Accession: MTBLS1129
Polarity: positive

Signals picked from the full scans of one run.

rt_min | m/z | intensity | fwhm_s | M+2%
1.89 | 335.870 | 3.3e3 | 3 | -
1.89 | 633.752 | 3.1e3 | 3 | -
1.89 | 498.553 | 2.6e3 | 2 | -
1.89 | 992.296 | 2.4e3 | 4 | -
1.90 | 652.732 | 1.3e4 | 3 | 18
1.91 | 263.071 | 8.5e3 | 3 | -
1.91 | 351.999 | 3.8e3 | 3 | -
1.91 | 654.097 | 2.9e3 | 3 | -
1.91 | 310.175 | 2.6e3 | 6 | -
1.91 | 377.052 | 2.6e3 | 3 | -
1.91 | 118.065 | 1.8e4 | 2 | -
1.91 | 149.060 | 1.6e4 | 2 | -
1.91 | 369.113 | 1.2e4 | 2 | -
1.91 | 267.029 | 1.1e4 | 3 | -
1.91 | 333.991 | 1.1e4 | 3 | -
1.91 | 102.046 | 7.4e3 | 2 | -
1.91 | 91.054 | 6.8e3 | 2 | -
1.91 | 204.036 | 6.6e3 | 2 | -
1.91 | 119.072 | 6.4e3 | 2 | -
1.91 | 302.001 | 6.0e3 | 2 | -
1.91 | 234.059 | 5.7e3 | 2 | -
1.91 | 93.070 | 4.2e3 | 2 | -
1.91 | 453.064 | 4.2e3 | 2 | -
1.91 | 251.045 | 3.8e3 | 3 | -
1.91 | 77.039 | 3.5e3 | 2 | -
1.91 | 246.206 | 3.2e3 | 2 | -
1.91 | 391.089 | 2.9e3 | 2 | -
1.92 | 272.021 | 4.0e3 | 3 | -
1.92 | 339.068 | 2.6e3 | 94 | -
1.92 | 393.031 | 2.5e3 | 3 | -
1.92 | 550.118 | 4.2e3 | 2 | -
1.92 | 439.597 | 2.7e3 | 2 | -
1.93 | 589.139 | 3.2e3 | 2 | -
1.93 | 363.554 | 2.8e3 | 2 | -
1.93 | 306.051 | 4.8e3 | 2 | -
1.93 | 573.144 | 3.6e3 | 2 | -
1.93 | 462.103 | 3.0e3 | 2 | -
1.94 | 336.069 | 1.5e4 | 2 | -
1.94 | 258.130 | 3.4e3 | 4 | -
1.94 | 367.149 | 1.8e4 | 2 | -
1.94 | 440.088 | 2.6e3 | 2 | -
1.95 | 241.999 | 2.6e3 | 3 | -
1.96 | 239.969 | 5.5e3 | 5 | -
1.97 | 240.102 | 1.1e4 | 2 | -
1.97 | 262.083 | 6.0e3 | 2 | -
1.97 | 136.062 | 1.1e4 | 3 | -
1.97 | 263.596 | 7.2e3 | 3 | -
1.97 | 346.964 | 4.5e3 | 2 | -
1.97 | 423.057 | 4.2e3 | 2 | -
1.97 | 404.083 | 2.7e3 | 2 | -
1.98 | 574.129 | 4.7e3 | 2 | -
1.98 | 347.215 | 3.3e3 | 2 | -
1.98 | 310.130 | 3.3e3 | 3 | -
1.98 | 306.542 | 2.5e3 | 2 | -
1.98 | 271.073 | 5.2e3 | 4 | -
1.98 | 328.693 | 4.5e3 | 2 | -
1.98 | 305.086 | 4.0e3 | 2 | -
1.98 | 344.873 | 2.4e3 | 4 | -
1.99 | 534.216 | 5.5e3 | 2 | -
1.99 | 509.223 | 3.9e3 | 2 | -
1.99 | 487.239 | 3.6e3 | 2 | -
1.99 | 204.047 | 3.5e3 | 2 | -
1.99 | 545.207 | 2.5e3 | 2 | -
2.01 | 257.099 | 2.8e3 | 2 | -
2.01 | 364.876 | 3.1e3 | 3 | -
2.01 | 195.963 | 3.1e3 | 16 | -
2.02 | 448.839 | 1.1e4 | 3 | -
2.02 | 280.099 | 9.0e3 | 2 | -
2.02 | 350.836 | 6.6e3 | 3 | -
2.02 | 100.113 | 6.4e3 | 1 | -
2.02 | 77.039 | 6.3e3 | 1 | -
2.02 | 368.845 | 5.7e3 | 3 | -
2.02 | 491.828 | 5.2e3 | 2 | -
2.02 | 458.859 | 3.8e3 | 2 | -
2.02 | 229.143 | 3.3e3 | 4 | -
2.02 | 461.807 | 3.0e3 | 2 | -
2.02 | 361.868 | 2.8e3 | 2 | -
2.02 | 272.933 | 6.8e3 | 8 | -
2.02 | 182.985 | 3.6e3 | 133 | -
2.02 | 282.907 | 3.2e3 | 3 | -
2.04 | 252.110 | 2.5e3 | 4 | -
2.04 | 315.678 | 1.6e4 | 2 | -
2.04 | 427.225 | 1.2e4 | 2 | -
2.04 | 430.225 | 4.5e3 | 2 | -
2.04 | 334.649 | 4.0e3 | 2 | -
2.04 | 204.045 | 3.4e3 | 46 | -
2.04 | 326.145 | 3.3e3 | 2 | -
2.04 | 630.347 | 3.2e3 | 2 | -
2.05 | 407.688 | 5.7e3 | 2 | -
2.05 | 258.130 | 2.6e3 | 5 | -
2.06 | 423.222 | 4.2e3 | 2 | -
2.06 | 218.974 | 2.9e3 | 4 | -
2.06 | 472.241 | 7.3e3 | 2 | -
2.06 | 282.903 | 3.3e3 | 4 | -
2.06 | 263.928 | 3.2e3 | 25 | -
2.06 | 241.999 | 3.1e3 | 5 | -
2.06 | 273.061 | 2.8e3 | 2 | -
2.07 | 154.990 | 7.7e3 | 176 | -
2.08 | 236.070 | 6.2e3 | 6 | -
2.08 | 358.694 | 3.2e3 | 2 | -
2.08 | 274.965 | 5.0e3 | 27 | -
2.09 | 290.159 | 2.0e4 | 2 | -
2.09 | 236.073 | 6.2e3 | 14 | -
2.09 | 417.713 | 2.6e3 | 2 | -
2.10 | 218.977 | 3.0e3 | 3 | -
2.10 | 302.194 | 2.4e3 | 2 | -
2.11 | 282.907 | 3.1e3 | 3 | -
2.11 | 220.117 | 1.9e4 | 2 | -
2.11 | 195.122 | 1.4e4 | 2 | -
2.11 | 233.077 | 1.0e4 | 2 | -
2.11 | 217.369 | 8.2e3 | 1 | -
2.11 | 201.131 | 7.0e3 | 2 | -
2.11 | 317.101 | 2.8e3 | 2 | -
2.11 | 299.091 | 2.7e3 | 2 | -
2.11 | 117.038 | 2.5e3 | 2 | -
2.11 | 181.071 | 2.5e3 | 2 | -
2.14 | 255.003 | 2.5e3 | 6 | -
2.15 | 252.071 | 1.4e4 | 2 | -
2.15 | 264.148 | 7.5e3 | 3 | -
2.15 | 460.197 | 3.1e3 | 2 | -
2.15 | 468.069 | 2.5e3 | 2 | -
2.15 | 406.096 | 2.4e3 | 2 | -
2.15 | 424.194 | 8.3e3 | 2 | -
2.16 | 247.128 | 9.4e3 | 2 | -
2.16 | 279.092 | 5.7e3 | 5 | -
2.16 | 344.687 | 3.6e3 | 2 | -
2.16 | 286.106 | 3.1e3 | 3 | -
2.16 | 404.223 | 9.3e3 | 2 | -
2.16 | 533.256 | 4.1e3 | 2 | -
2.17 | 257.975 | 1.2e4 | 3 | -
2.17 | 416.877 | 3.0e3 | 2 | -
2.17 | 431.534 | 4.8e3 | 3 | -
2.17 | 275.987 | 2.5e3 | 30 | -
2.18 | 232.154 | 2.0e4 | 2 | -
2.18 | 272.936 | 8.0e3 | 4 | -
2.18 | 218.151 | 6.9e3 | 75 | -
2.18 | 185.022 | 1.5e4 | 137 | -
2.19 | 236.992 | 3.4e3 | 5 | -
2.19 | 271.916 | 3.9e3 | 18 | -
2.20 | 207.109 | 7.4e3 | 2 | -
2.20 | 207.113 | 7.1e3 | 2 | -
2.20 | 201.043 | 3.8e3 | 1 | -
2.21 | 202.014 | 7.8e3 | 89 | -
2.21 | 427.221 | 4.8e3 | 2 | -
2.21 | 341.778 | 4.0e3 | 2 | -
2.21 | 426.969 | 5.4e3 | 2 | -
2.21 | 341.979 | 3.7e3 | 2 | -
2.22 | 543.278 | 2.8e3 | 2 | -
2.22 | 217.104 | 3.9e3 | 6 | -
2.22 | 301.125 | 3.1e3 | 2 | -
2.23 | 417.244 | 1.9e4 | 2 | -
2.23 | 297.169 | 1.7e4 | 2 | -
2.23 | 334.161 | 7.6e3 | 2 | -
2.23 | 604.292 | 2.6e3 | 2 | -
2.23 | 517.260 | 1.1e4 | 2 | -
2.23 | 384.183 | 1.1e4 | 2 | -
2.23 | 729.412 | 7.3e3 | 2 | -
2.23 | 630.346 | 4.0e3 | 2 | -
2.23 | 256.459 | 3.2e3 | 2 | -
2.23 | 356.205 | 2.5e3 | 2 | -
2.23 | 373.195 | 2.5e3 | 2 | -
2.24 | 491.731 | 3.8e3 | 2 | -
2.24 | 328.155 | 2.5e3 | 2 | -
2.24 | 485.358 | 1.3e4 | 2 | -
2.24 | 279.092 | 6.0e3 | 8 | -
2.24 | 402.187 | 3.0e3 | 3 | -
2.25 | 126.989 | 4.4e3 | 95 | -
2.25 | 420.258 | 4.1e3 | 2 | -
2.25 | 606.316 | 3.4e3 | 3 | -
2.26 | 165.046 | 4.6e3 | 131 | -
2.26 | 586.337 | 8.2e3 | 2 | -
2.26 | 480.262 | 3.3e3 | 3 | -
2.26 | 605.310 | 2.4e3 | 3 | -
2.27 | 266.648 | 2.8e3 | 2 | -
2.27 | 536.802 | 2.5e3 | 3 | -
2.27 | 136.062 | 9.9e3 | 6 | -
2.27 | 360.019 | 8.8e3 | 5 | -
2.27 | 362.017 | 4.2e3 | 5 | -
2.27 | 270.191 | 3.7e3 | 2 | -
2.27 | 320.080 | 3.6e3 | 5 | -
2.27 | 213.114 | 2.7e3 | 4 | -
2.28 | 118.122 | 7.7e3 | 23 | -
2.28 | 476.757 | 4.4e3 | 2 | -
2.28 | 318.173 | 3.4e3 | 2 | -
2.28 | 218.974 | 2.8e3 | 15 | -
2.29 | 272.936 | 8.4e3 | 2 | -
2.29 | 129.979 | 3.1e3 | 3 | -
2.30 | 201.109 | 5.9e3 | 2 | -
2.30 | 340.684 | 4.3e3 | 3 | -
2.30 | 277.103 | 4.0e3 | 2 | -
2.30 | 239.149 | 1.3e4 | 3 | -
2.31 | 230.138 | 4.9e3 | 4 | -
2.31 | 353.219 | 4.2e3 | 4 | -
2.31 | 392.706 | 2.7e3 | 1 | -
2.31 | 299.098 | 4.2e3 | 5 | -
2.32 | 641.835 | 5.8e3 | 2 | -
2.32 | 428.228 | 5.3e3 | 2 | -
2.32 | 236.070 | 5.0e3 | 2 | -
2.32 | 230.890 | 3.0e3 | 172 | -
2.32 | 130.016 | 2.8e3 | 2 | -
